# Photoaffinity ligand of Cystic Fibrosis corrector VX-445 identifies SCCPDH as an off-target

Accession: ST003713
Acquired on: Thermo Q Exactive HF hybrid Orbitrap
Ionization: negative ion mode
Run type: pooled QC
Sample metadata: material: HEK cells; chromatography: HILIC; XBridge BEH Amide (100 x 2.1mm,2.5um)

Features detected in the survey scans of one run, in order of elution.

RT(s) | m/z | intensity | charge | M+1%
318 | 276.018 | 3.6e4 | - | -
318 | 278.018 | 1.8e4 | - | -
318 | 130.087 | 1.4e5 | - | -
318 | 215.033 | 4.8e4 | - | -
318 | 282.085 | 4.4e4 | - | -
318 | 197.066 | 2.2e4 | - | -
318 | 344.005 | 1.8e4 | - | -
318 | 164.956 | 1.7e4 | - | -
319 | 116.928 | 1.7e5 | - | -
319 | 187.037 | 2.6e4 | - | -
320 | 99.926 | 2.3e4 | - | -
320 | 248.961 | 3.0e4 | - | -
320 | 180.973 | 2.8e4 | - | -
320 | 100.933 | 9.0e4 | - | -
320 | 217.030 | 2.1e4 | - | -
320 | 144.923 | 3.5e4 | - | -
320 | 117.928 | 2.0e4 | - | -
320 | 115.920 | 4.3e4 | - | -
321 | 231.023 | 2.9e4 | - | -
322 | 214.033 | 6.8e4 | - | -
322 | 129.975 | 3.4e4 | - | -
322 | 116.035 | 1.6e4 | - | -
322 | 179.056 | 3.0e4 | - | -
322 | 264.935 | 2.8e4 | - | -
322 | 208.072 | 2.2e4 | - | -
322 | 348.896 | 2.7e4 | - | -
323 | 516.819 | 2.6e4 | - | -
323 | 432.857 | 2.4e4 | - | -
323 | 280.908 | 7.0e4 | - | -
323 | 230.007 | 4.5e4 | - | -
323 | 450.829 | 2.2e4 | - | -
323 | 600.781 | 2.1e4 | - | -
323 | 364.870 | 8.4e4 | - | -
323 | 448.831 | 7.3e4 | - | -
323 | 196.947 | 3.6e4 | - | -
323 | 366.867 | 2.1e4 | - | -
323 | 481.892 | 1.7e4 | - | -
324 | 616.755 | 5.1e4 | 1 | 11
324 | 702.716 | 2.3e4 | - | -
324 | 130.957 | 1.6e5 | - | -
324 | 793.665 | 5.0e4 | - | -
324 | 952.601 | 2.5e4 | - | -
325 | 128.953 | 2.6e4 | - | -
326 | 761.172 | 2.0e4 | - | -
326 | 129.962 | 1.4e5 | - | -
326 | 926.595 | 8.0e4 | - | -
326 | 803.652 | 6.2e4 | - | -
326 | 130.963 | 5.5e4 | - | -
326 | 802.154 | 4.1e4 | - | -
326 | 969.077 | 2.1e4 | - | -
326 | 1013.057 | 2.0e4 | - | -
326 | 759.671 | 1.3e5 | 1 | 61
326 | 969.575 | 1.2e5 | - | -
326 | 758.671 | 9.9e4 | - | -
326 | 971.574 | 5.6e4 | - | -
326 | 886.115 | 4.1e4 | - | -
326 | 759.173 | 2.7e4 | - | -
326 | 846.630 | 2.0e4 | - | -
326 | 676.708 | 2.0e4 | - | -
326 | 930.094 | 1.8e4 | 2 | 99
327 | 844.632 | 1.1e5 | - | -
327 | 842.633 | 1.1e5 | - | -
327 | 885.116 | 2.8e4 | - | -
327 | 962.587 | 2.7e4 | - | -
327 | 674.710 | 2.6e4 | - | -
327 | 384.840 | 2.2e4 | - | -
327 | 1014.056 | 1.6e4 | 2 | 132
327 | 801.154 | 3.3e4 | - | -
327 | 843.633 | 1.6e5 | - | -
327 | 970.574 | 1.6e5 | - | -
327 | 1011.556 | 8.0e4 | 1 | 83
327 | 214.919 | 4.7e4 | - | -
327 | 972.573 | 4.5e4 | - | -
327 | 1010.556 | 4.4e4 | - | -
327 | 844.134 | 4.3e4 | 1 | 65
327 | 468.801 | 3.5e4 | - | -
327 | 970.076 | 3.4e4 | - | -
327 | 887.114 | 3.0e4 | 1 | 57
327 | 927.097 | 2.2e4 | - | -
327 | 467.807 | 1.7e4 | - | -
327 | 927.594 | 1.3e5 | 1 | 80
327 | 552.764 | 4.8e4 | - | -
327 | 719.691 | 3.2e4 | - | -
327 | 1045.550 | 2.3e4 | - | -
327 | 720.688 | 4.6e4 | 1 | 13
327 | 760.172 | 3.9e4 | - | -
327 | 928.096 | 3.8e4 | - | -
328 | 968.576 | 1.4e5 | - | -
328 | 845.631 | 5.2e4 | - | -
328 | 675.709 | 3.1e4 | - | -
328 | 843.135 | 2.9e4 | - | -
328 | 128.598 | 1.7e4 | 3 | 27
328 | 971.077 | 3.4e4 | - | -
328 | 551.769 | 1.8e4 | - | -
328 | 718.192 | 1.8e4 | 1 | 72
328 | 761.670 | 3.5e4 | 1 | 38
328 | 929.096 | 2.9e4 | - | -
328 | 717.192 | 1.9e4 | - | -
329 | 804.650 | 6.0e4 | - | -
329 | 877.627 | 4.1e4 | 1 | 72
